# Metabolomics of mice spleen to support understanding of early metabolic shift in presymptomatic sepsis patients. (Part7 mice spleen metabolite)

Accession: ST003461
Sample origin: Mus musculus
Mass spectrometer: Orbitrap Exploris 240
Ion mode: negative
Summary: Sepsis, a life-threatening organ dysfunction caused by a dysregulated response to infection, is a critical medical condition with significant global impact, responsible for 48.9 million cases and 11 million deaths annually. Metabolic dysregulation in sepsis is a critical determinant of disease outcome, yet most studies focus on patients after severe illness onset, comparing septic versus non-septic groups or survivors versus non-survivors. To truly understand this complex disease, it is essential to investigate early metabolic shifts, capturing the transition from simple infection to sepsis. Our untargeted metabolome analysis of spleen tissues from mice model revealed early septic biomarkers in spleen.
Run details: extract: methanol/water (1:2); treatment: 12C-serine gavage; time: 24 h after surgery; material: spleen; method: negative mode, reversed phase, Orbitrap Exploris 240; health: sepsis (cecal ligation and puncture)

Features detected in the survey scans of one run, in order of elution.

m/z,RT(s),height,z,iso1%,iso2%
102.949,5,3.7e5,-,-,-
201.889,5,1.7e5,-,-,-
349.829,5,8.9e4,-,-,-
159.897,5,5.8e4,-,-,-
167.928,5,3.7e5,-,-,-
347.832,5,1.1e5,-,-,-
234.924,5,7.1e4,-,-,-
123.902,6,1.6e5,-,-,-
169.925,6,1.4e5,-,-,-
157.899,6,8.7e4,-,-,-
131.952,6,5.5e4,-,-,-
203.886,7,1.2e5,-,-,-
219.952,7,6.7e4,-,-,-
334.880,7,5.6e4,-,-,-
152.979,8,2.3e5,-,-,-
646.687,9,5.2e4,-,-,-
180.900,9,3.6e5,-,-,-
136.910,9,2.2e5,-,-,-
326.830,9,1.8e5,-,-,-
308.864,9,1.7e5,-,-,-
144.943,9,1.3e5,-,-,-
482.790,9,8.9e4,-,-,-
611.718,9,8.8e4,1,19,23
184.957,9,7.9e4,-,-,-
262.858,9,6.2e4,-,-,-
188.942,9,6.1e4,-,-,-
328.827,9,6.0e4,-,-,-
100.953,9,5.9e4,-,-,-
654.720,9,5.9e4,1,48,-
525.809,9,5.4e4,-,-,-
108.989,9,5.2e4,-,-,-
98.907,10,3.1e5,-,-,-
348.859,10,2.7e5,-,-,-
656.715,10,2.1e5,1,35,15
494.790,10,1.3e5,1,25,50
274.859,10,9.7e4,-,-,-
330.887,10,7.9e4,-,-,-
554.720,10,7.3e4,-,-,-
232.931,10,6.9e4,-,-,-
207.919,10,6.9e4,-,-,-
349.868,10,6.8e4,-,-,-
484.789,10,6.7e4,-,-,-
335.862,10,6.3e4,-,-,-
511.793,11,2.4e5,-,-,-
465.787,11,2.2e5,1,35,12
362.875,11,8.2e4,1,29,-
338.859,12,1.1e5,-,-,-
100.905,12,1.4e5,-,-,-
102.934,12,9.7e4,-,-,-
138.860,12,9.2e4,-,-,-
188.933,12,8.7e4,-,-,-
159.887,12,6.3e4,-,-,-
189.932,12,6.3e4,-,-,-
263.866,14,5.2e4,-,-,-
232.764,15,2.2e5,-,-,-
234.761,15,1.6e5,-,-,-
230.766,15,1.2e5,-,-,-
334.838,15,1.2e5,-,-,-
210.885,15,6.6e4,-,-,-
236.759,15,6.5e4,-,-,-
148.919,15,5.7e4,-,-,-
298.835,15,5.6e4,-,-,-
100.904,15,5.5e4,-,-,-
270.866,15,5.1e4,-,-,-
157.872,15,4.6e5,-,-,-
126.881,15,1.3e5,-,-,-
159.869,15,1.2e5,-,-,-
334.864,15,6.5e4,-,-,-
121.913,15,6.2e4,-,-,-
307.856,16,2.2e5,-,-,-
112.986,17,3.4e5,-,-,-
178.880,17,6.4e4,-,-,-
416.797,20,8.2e4,-,-,-
461.795,22,1.4e5,-,-,-
346.865,24,6.3e4,-,-,-
221.842,31,1.1e5,-,-,-
255.822,31,5.5e4,-,-,-
116.928,34,2.0e5,-,-,-
463.794,35,1.2e5,-,-,-
145.941,36,5.4e4,-,-,-
315.864,38,1.1e5,-,-,-
171.879,38,6.1e4,-,-,-
129.936,39,1.7e5,-,-,-
123.878,39,1.1e5,-,-,-
143.884,39,1.1e5,-,-,-
195.811,39,6.7e4,-,-,-
187.874,40,2.3e5,-,-,-
209.834,40,1.9e5,-,-,-
189.871,40,1.6e5,-,-,-
129.867,40,1.6e5,-,-,-
242.887,40,7.5e4,-,-,-
197.808,41,7.0e4,-,-,-
240.872,44,5.0e4,-,-,-
238.875,45,1.2e5,-,-,-
169.907,45,9.0e4,-,-,-
219.845,46,1.7e5,-,-,-
352.853,50,8.1e4,-,-,-
213.873,51,1.3e5,-,-,-
265.890,51,7.6e4,-,-,-
129.936,52,4.5e5,-,-,-
116.929,52,2.7e5,-,-,-
161.850,52,2.5e5,-,-,-
163.847,52,2.3e5,-,-,-
219.863,52,1.9e5,-,-,-
144.923,52,1.6e5,-,-,-
173.926,52,1.4e5,-,-,-
85.947,52,1.3e5,-,-,-
119.907,52,1.1e5,-,-,-
252.916,52,9.4e4,-,-,-
148.879,52,8.7e4,-,-,-
293.885,52,8.5e4,-,-,-
145.881,52,8.1e4,-,-,-
165.844,52,7.9e4,-,-,-
210.879,52,6.4e4,-,-,-
228.846,52,6.1e4,-,-,-
157.863,52,5.8e4,-,-,-
283.856,52,5.3e4,-,-,-
163.941,54,3.8e5,-,-,-
153.913,54,2.2e5,-,-,-
205.936,54,8.8e4,-,-,-
275.919,54,7.4e4,-,-,-
512.794,54,6.3e4,1,26,-
188.908,54,5.1e4,-,-,-
157.872,54,4.3e5,-,-,-
170.941,54,4.1e5,-,-,-
239.903,54,3.4e5,-,-,-
136.910,54,3.3e5,-,-,-
136.863,54,3.2e5,-,-,-
344.866,54,2.9e5,1,15,-
336.859,54,2.7e5,1,9,-
179.936,54,2.5e5,-,-,-
123.902,54,2.3e5,-,-,-
233.931,54,2.2e5,1,8,-
143.935,54,2.0e5,-,-,-
154.947,54,2.0e5,-,-,-
128.878,54,1.9e5,-,-,-
223.902,54,1.7e5,-,-,-
196.941,54,1.6e5,-,-,-
197.940,54,1.5e5,-,-,-
172.868,54,1.4e5,-,-,-
162.983,54,1.4e5,-,-,-
91.912,54,1.3e5,-,-,-
334.838,54,1.3e5,1,17,50
150.983,54,1.2e5,-,-,-
257.914,54,1.2e5,-,-,-
138.907,54,1.1e5,-,-,-
200.933,54,1.0e5,-,-,-
210.885,54,8.9e4,-,-,-
453.786,54,8.8e4,-,-,-
199.936,54,8.6e4,1,24,-
349.868,54,8.4e4,-,-,-
308.865,54,8.3e4,-,-,-
258.916,54,8.0e4,-,-,-
153.900,54,7.7e4,-,-,-
117.936,54,7.4e4,-,-,-
163.929,54,7.3e4,-,-,-
146.931,54,7.2e4,-,-,-
498.785,54,7.1e4,-,-,-
335.862,54,7.0e4,-,-,-
207.919,54,6.9e4,-,-,-
275.880,54,6.7e4,-,-,-
212.882,54,6.5e4,-,-,-
285.909,54,6.2e4,-,-,-
209.927,54,6.1e4,-,-,-
142.947,54,5.9e4,-,-,-
185.845,54,5.7e4,-,-,-
342.871,54,5.6e4,-,-,-
136.984,54,5.5e4,-,-,-
270.866,54,5.5e4,-,-,-
149.887,54,5.4e4,-,-,-
172.938,54,5.0e4,-,-,-
162.839,55,3.2e5,-,-,-
160.842,55,3.1e5,-,-,-
229.874,55,3.0e5,-,-,-
126.881,55,2.6e5,-,-,-
170.871,55,2.2e5,-,-,-
326.830,55,1.2e5,-,-,-
187.861,55,1.1e5,-,-,-
164.836,55,1.1e5,-,-,-
246.965,55,1.0e5,-,-,-
182.897,55,9.0e4,-,-,-
183.848,55,7.5e4,-,-,-
92.920,55,7.5e4,-,-,-
189.858,55,7.4e4,-,-,-
238.858,55,6.4e4,-,-,-
248.887,55,6.4e4,-,-,-
215.926,55,6.3e4,-,-,-
193.877,55,6.1e4,-,-,-
159.869,56,1.1e5,-,-,-
134.988,57,4.5e5,1,2,-
199.899,57,2.6e5,-,-,-
179.981,57,1.5e5,-,-,-
152.979,57,9.6e4,-,-,-
103.920,57,7.6e4,-,-,-
210.950,57,7.1e4,-,-,-
136.902,57,6.5e4,-,-,-
228.960,57,6.3e4,-,-,-
125.899,57,6.3e4,-,-,-
256.955,58,1.6e5,-,-,-
133.907,58,1.6e5,-,-,-
151.897,58,5.3e4,-,-,-
231.871,58,1.1e5,-,-,-
141.913,58,4.9e4,-,-,-
220.909,59,7.1e4,-,-,-
210.879,59,5.9e4,-,-,-
597.151,59,4.9e4,-,-,-
402.917,60,4.4e5,1,34,26
131.984,60,3.6e5,1,17,-
386.939,60,3.1e5,-,-,-
312.903,60,2.8e5,1,14,56
294.880,60,2.4e5,1,25,57
320.886,60,2.2e5,-,-,-
418.891,60,2.0e5,1,26,32
275.906,60,1.9e5,-,-,-
434.867,60,1.7e5,-,-,-
516.898,60,1.5e5,-,-,-
289.949,60,1.5e5,-,-,-
387.941,60,1.5e5,-,-,-
532.874,60,1.3e5,-,-,-
178.949,60,1.3e5,-,-,-
340.946,60,1.2e5,-,-,-
316.899,60,1.1e5,-,-,-
548.848,60,1.1e5,1,28,46
154.933,60,1.1e5,-,-,-
388.937,60,1.1e5,-,-,-
260.919,60,1.1e5,-,-,-
276.914,60,1.0e5,-,-,-
102.989,60,1.0e5,-,-,-
303.913,60,9.2e4,-,-,-
273.193,60,8.5e4,-,-,-
244.964,60,8.2e4,-,-,-
317.886,60,8.1e4,-,-,-
161.926,60,7.5e4,-,-,-
312.917,60,7.0e4,-,-,-
262.930,60,6.8e4,-,-,-
284.908,60,5.6e4,-,-,-
302.914,60,5.6e4,-,-,-
276.954,60,5.5e4,-,-,-
436.866,60,4.9e4,-,-,-
304.871,61,3.7e5,1,20,55
302.874,61,2.7e5,1,10,-
144.904,61,1.1e5,-,-,-
100.914,61,9.7e4,-,-,-
110.943,61,9.7e4,-,-,-
274.879,61,8.5e4,-,-,-
325.881,61,8.1e4,-,-,-
276.876,61,8.0e4,-,-,-
112.940,61,6.5e4,-,-,-
566.625,61,5.8e4,-,-,-
188.894,61,5.7e4,-,-,-
102.911,61,5.6e4,-,-,-
278.874,61,5.5e4,-,-,-
156.930,61,5.2e4,-,-,-
114.989,62,4.6e5,-,-,-
136.872,62,2.3e5,-,-,-
134.875,62,2.1e5,-,-,-
180.862,62,1.1e5,-,-,-
178.865,62,8.5e4,-,-,-
138.869,62,6.4e4,-,-,-
170.833,62,3.1e5,-,-,-
172.830,62,1.8e5,-,-,-
168.836,62,1.8e5,-,-,-
174.829,62,7.2e4,-,-,-
579.163,62,6.0e4,-,-,-
625.187,63,2.9e5,-,-,-
226.966,63,9.8e4,-,-,-
178.880,64,4.2e5,-,-,-
282.157,64,8.0e4,-,-,-
248.918,65,2.3e5,-,-,-
121.913,65,1.5e5,-,-,-
258.916,65,7.3e4,-,-,-
336.016,65,5.6e4,-,-,-
130.958,65,4.6e5,-,-,-
232.902,65,4.2e5,-,-,-
157.872,65,4.0e5,-,-,-
342.984,65,3.2e5,-,-,-
176.936,65,2.6e5,-,-,-
216.928,65,2.2e5,-,-,-
194.946,65,1.5e5,-,-,-
327.010,65,1.4e5,-,-,-
384.852,65,1.0e5,-,-,-
196.894,65,9.1e4,-,-,-
259.141,66,3.2e5,-,-,-
273.038,66,1.7e5,-,-,-
237.989,66,1.7e5,-,-,-
356.999,66,7.0e4,-,-,-
229.012,66,3.7e5,-,-,-
289.033,66,2.3e5,-,-,-
239.017,66,1.2e5,-,-,-
163.847,67,4.2e5,-,-,-
197.940,67,4.0e5,-,-,-
179.056,67,4.0e5,-,-,-
209.834,67,3.6e5,-,-,-
125.873,67,3.4e5,-,-,-
259.940,67,2.2e5,-,-,-
171.006,67,1.9e5,-,-,-
165.844,67,1.2e5,-,-,-
201.071,67,1.2e5,-,-,-
125.005,67,1.1e5,-,-,-
138.860,67,8.5e4,-,-,-
136.910,67,8.3e4,-,-,-
168.991,67,8.2e4,-,-,-
203.074,67,7.2e4,-,-,-
499.051,68,4.6e5,-,-,-
260.125,68,4.5e5,-,-,-
113.036,68,3.9e5,-,-,-
79.957,68,2.9e5,-,-,-
384.037,68,2.9e5,-,-,-
87.009,68,2.8e5,-,-,-
115.004,68,2.3e5,-,-,-
255.822,68,2.2e5,-,-,-
221.984,68,2.1e5,-,-,-
251.018,68,2.0e5,-,-,-
96.960,68,1.8e5,-,-,-
254.034,68,1.8e5,-,-,-
127.870,68,1.8e5,-,-,-
257.819,68,1.6e5,-,-,-
537.008,68,9.1e4,-,-,-
99.009,68,8.9e4,-,-,-
72.009,68,5.7e4,-,-,-
273.157,68,4.4e5,-,-,-
193.035,68,3.7e5,-,-,-
235.850,68,2.7e5,-,-,-
269.938,68,1.8e5,-,-,-
178.815,68,1.5e5,-,-,-
223.932,68,9.8e4,-,-,-
244.963,68,5.5e4,-,-,-
246.146,69,3.9e5,-,-,-
142.944,69,2.7e5,1,11,28
111.009,69,2.3e5,-,-,-
300.049,69,1.9e5,-,-,-
242.115,69,1.8e5,-,-,-
272.958,69,1.3e5,-,-,-
133.014,69,1.3e5,-,-,-
221.926,69,1.2e5,-,-,-
267.072,69,1.2e5,-,-,-
310.941,69,1.1e5,-,-,-
176.817,69,8.8e4,-,-,-
269.089,69,7.7e4,-,-,-
203.937,69,6.6e4,-,-,-
176.942,69,6.5e4,-,-,-
159.947,69,5.4e4,-,-,-
170.057,69,5.2e4,-,-,-
233.930,70,4.5e5,1,8,-
186.934,70,4.0e5,-,-,-
141.936,70,3.7e5,-,-,-
189.940,70,3.6e5,-,-,-
129.936,70,2.5e5,-,-,-
343.093,70,2.3e5,-,-,-
168.981,70,1.8e5,-,-,-
221.903,70,1.7e5,-,-,-
366.109,70,1.4e5,-,-,-
177.913,70,1.4e5,-,-,-
158.931,70,1.2e5,-,-,-
85.947,70,1.0e5,-,-,-
181.029,70,1.0e5,-,-,-
274.974,70,8.4e4,-,-,-
166.018,70,2.1e5,-,-,-
245.089,70,2.0e5,-,-,-
211.084,70,1.9e5,-,-,-
299.919,70,9.8e4,-,-,-
238.051,70,5.2e4,-,-,-
127.051,71,3.7e5,-,-,-
248.108,71,2.1e5,-,-,-
285.990,71,1.7e5,-,-,-
103.004,71,9.3e4,-,-,-
226.039,71,5.8e4,-,-,-
248.922,71,5.7e4,-,-,-
307.115,71,5.4e4,-,-,-
124.991,72,4.6e5,-,-,-
258.979,72,4.3e5,-,-,-
101.072,72,1.8e5,-,-,-
184.073,72,1.8e5,-,-,-
163.025,72,1.5e5,-,-,-
113.072,72,1.2e5,-,-,-
269.995,72,1.1e5,-,-,-
316.001,72,1.1e5,-,-,-
217.976,72,8.3e4,-,-,-
282.121,72,1.8e5,-,-,-
156.078,72,1.7e5,-,-,-
174.102,72,8.1e4,-,-,-
375.154,72,7.7e4,-,-,-
295.065,72,7.4e4,-,-,-
296.038,72,7.2e4,-,-,-
273.029,72,6.4e4,-,-,-
151.077,73,3.8e5,-,-,-
286.974,73,3.5e5,1,11,-
353.090,73,2.4e5,-,-,-
154.015,73,1.1e5,-,-,-
251.078,73,1.0e5,-,-,-
330.179,73,6.8e4,-,-,-
259.105,74,4.0e5,-,-,-
383.100,74,2.9e5,-,-,-
366.109,74,2.6e5,-,-,-
393.132,74,2.3e5,-,-,-
245.971,74,2.3e5,-,-,-
322.083,74,1.7e5,-,-,-
181.072,74,1.6e5,-,-,-
71.014,74,1.5e5,-,-,-
113.024,74,1.5e5,-,-,-
